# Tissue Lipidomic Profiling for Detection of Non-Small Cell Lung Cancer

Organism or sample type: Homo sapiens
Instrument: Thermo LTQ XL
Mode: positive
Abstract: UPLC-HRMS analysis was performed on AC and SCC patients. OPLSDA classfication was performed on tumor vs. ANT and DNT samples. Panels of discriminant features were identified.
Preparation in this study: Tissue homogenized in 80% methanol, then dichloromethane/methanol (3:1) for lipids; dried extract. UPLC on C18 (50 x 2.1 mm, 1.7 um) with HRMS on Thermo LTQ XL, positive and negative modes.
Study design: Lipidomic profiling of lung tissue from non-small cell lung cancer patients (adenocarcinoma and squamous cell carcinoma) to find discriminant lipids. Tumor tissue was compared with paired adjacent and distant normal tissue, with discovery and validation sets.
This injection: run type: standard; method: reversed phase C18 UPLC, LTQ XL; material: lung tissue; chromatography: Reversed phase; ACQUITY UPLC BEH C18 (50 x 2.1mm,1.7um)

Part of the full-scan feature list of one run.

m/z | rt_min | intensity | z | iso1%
160.0967 | 2.91 | 1.7e5 | - | -
193.1434 | 2.91 | 1.6e5 | - | -
217.1056 | 2.93 | 2.1e5 | - | -
550.1444 | 2.93 | 2.0e5 | - | -
119.0898 | 2.93 | 1.6e5 | - | -
246.1011 | 2.93 | 1.6e5 | - | -
129.0659 | 2.93 | 1.4e5 | - | -
365.2773 | 2.93 | 1.1e5 | - | -
466.3370 | 2.95 | 2.1e5 | - | -
173.0920 | 2.95 | 1.6e5 | - | -
167.1178 | 2.95 | 1.5e5 | - | -
149.1072 | 2.95 | 1.5e5 | - | -
176.1182 | 2.97 | 2.1e5 | - | -
313.3656 | 2.97 | 1.3e5 | - | -
226.2164 | 2.97 | 1.1e5 | - | -
566.1752 | 2.99 | 2.4e5 | - | -
323.0551 | 2.99 | 2.2e5 | - | -
586.4681 | 2.99 | 1.9e5 | - | -
424.2999 | 3.01 | 1.8e5 | - | -
181.1082 | 3.01 | 1.6e5 | - | -
183.1128 | 3.01 | 1.5e5 | - | -
366.3211 | 3.01 | 1.3e5 | - | -
135.0665 | 3.01 | 1.3e5 | - | -
716.2280 | 3.03 | 2.9e5 | - | -
717.2288 | 3.03 | 2.5e5 | 1 | 60
789.6683 | 3.03 | 1.8e5 | - | -
181.0970 | 3.03 | 1.5e5 | - | -
168.1018 | 3.03 | 1.3e5 | - | -
173.1073 | 3.03 | 1.3e5 | - | -
191.0925 | 3.03 | 1.2e5 | - | -
283.1901 | 3.03 | 1.2e5 | - | -
229.1436 | 3.03 | 1.1e5 | - | -
272.2217 | 3.03 | 1.1e5 | - | -
157.0971 | 3.03 | 1.0e5 | - | -
955.5675 | 3.05 | 2.9e5 | 1 | 51
277.0496 | 3.05 | 1.5e5 | - | -
172.0967 | 3.05 | 1.3e5 | - | -
291.2719 | 3.05 | 1.3e5 | - | -
327.2011 | 3.05 | 1.2e5 | - | -
154.0974 | 3.07 | 3.2e5 | - | -
164.1182 | 3.07 | 2.5e5 | - | -
204.1131 | 3.07 | 1.5e5 | - | -
707.1679 | 3.07 | 1.5e5 | - | -
396.2589 | 3.07 | 1.4e5 | - | -
155.0701 | 3.07 | 1.3e5 | - | -
934.6391 | 3.09 | 3.1e5 | 1 | 57
939.5935 | 3.09 | 2.2e5 | - | -
201.1483 | 3.09 | 1.5e5 | - | -
174.1124 | 3.09 | 1.1e5 | - | -
445.1193 | 3.11 | 2.0e5 | - | -
504.3195 | 3.13 | 1.7e5 | - | -
167.0338 | 3.13 | 1.5e5 | - | -
146.1175 | 3.13 | 1.4e5 | - | -
239.2003 | 3.13 | 1.4e5 | - | -
154.0861 | 3.13 | 1.2e5 | - | -
312.3257 | 3.15 | 2.6e5 | - | -
317.1958 | 3.15 | 2.2e5 | - | -
190.9792 | 3.15 | 2.1e5 | - | -
223.0634 | 3.15 | 1.7e5 | - | -
374.3029 | 3.15 | 1.4e5 | - | -
331.3397 | 3.15 | 1.3e5 | - | -
447.3456 | 3.15 | 1.2e5 | - | -
485.2893 | 3.17 | 2.6e5 | - | -
268.2632 | 3.17 | 2.3e5 | - | -
305.2683 | 3.17 | 2.1e5 | - | -
406.3514 | 3.17 | 1.9e5 | - | -
170.1538 | 3.17 | 1.7e5 | - | -
188.1181 | 3.17 | 1.3e5 | - | -
182.9851 | 3.17 | 1.3e5 | - | -
159.0915 | 3.17 | 1.2e5 | - | -
225.1848 | 3.17 | 1.2e5 | - | -
327.2525 | 3.19 | 3.6e5 | - | -
861.9693 | 3.19 | 1.8e5 | - | -
212.2008 | 3.19 | 1.6e5 | - | -
621.3096 | 3.19 | 1.4e5 | - | -
454.3273 | 3.21 | 3.6e5 | - | -
303.3040 | 3.21 | 3.4e5 | - | -
240.2319 | 3.21 | 2.5e5 | - | -
226.2163 | 3.21 | 2.4e5 | - | -
184.1695 | 3.21 | 1.7e5 | - | -
186.2215 | 3.21 | 1.7e5 | - | -
350.3263 | 3.21 | 1.2e5 | - | -
223.1691 | 3.23 | 1.8e5 | - | -
528.4984 | 3.23 | 1.8e5 | - | -
160.0967 | 3.23 | 1.5e5 | - | -
255.2317 | 3.23 | 1.3e5 | - | -
776.2307 | 3.23 | 1.1e5 | - | -
255.1951 | 3.23 | 1.1e5 | - | -
318.2401 | 3.25 | 4.0e5 | - | -
419.3149 | 3.25 | 2.5e5 | - | -
445.2120 | 3.25 | 2.1e5 | - | -
367.3762 | 3.25 | 1.9e5 | - | -
152.1181 | 3.25 | 1.9e5 | - | -
183.0804 | 3.25 | 1.7e5 | - | -
311.3136 | 3.25 | 1.6e5 | - | -
205.1081 | 3.25 | 1.6e5 | - | -
241.1795 | 3.25 | 1.5e5 | - | -
184.9855 | 3.25 | 1.4e5 | - | -
211.1328 | 3.25 | 1.3e5 | - | -
101.0713 | 3.25 | 1.3e5 | - | -
